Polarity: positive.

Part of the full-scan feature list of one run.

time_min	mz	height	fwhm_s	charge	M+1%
8.09	473.264	2.4e4	12	1	20
8.09	395.219	2.1e4	3	1	20
8.10	196.171	2.1e5	60	1	10
8.14	782.565	6.2e5	8	1	37
8.14	725.554	2.4e5	20	1	29
8.14	778.534	1.3e5	4	1	35
8.14	723.539	1.0e5	10	1	36
8.14	828.550	9.3e4	17	1	40
8.14	810.596	9.2e4	13	1	29
8.14	752.521	5.0e4	7	1	35
8.14	493.312	3.9e4	68	1	24
8.14	449.287	3.5e4	77	1	22
8.15	808.582	2.4e5	10	1	33
8.15	780.551	1.8e5	4	1	34
8.15	804.549	1.3e5	6	1	40
8.15	830.565	4.3e4	16	-	-
8.15	832.581	3.5e4	21	1	31
8.15	537.340	3.1e4	51	1	26
8.15	581.366	2.5e4	40	1	27
8.18	198.185	6.5e4	90	-	-
8.22	310.309	2.5e4	11	-	-
8.23	473.299	3.7e4	3	-	-
8.23	284.295	3.0e4	4	1	19
8.23	451.317	2.3e4	3	1	20
8.47	708.508	2.2e4	13	-	-
8.51	284.297	2.0e4	2	-	-
8.51	663.453	2.5e4	12	-	-
8.51	644.509	2.1e4	4	1	32
8.52	561.412	3.3e4	4	1	28
8.52	605.438	3.0e4	4	1	30
8.52	600.483	2.2e4	4	1	34
8.52	517.387	2.4e4	4	1	30
8.59	413.266	4.1e5	3	1	19
8.59	391.284	5.9e4	4	1	23
8.71	732.555	3.4e4	14	1	35
8.76	338.342	1.2e5	3	1	19
8.88	425.379	6.7e4	3	1	28
8.88	465.370	6.3e4	3	1	25
9.00	279.097	4.5e4	2	-	-
9.00	209.204	2.0e4	2	-	-
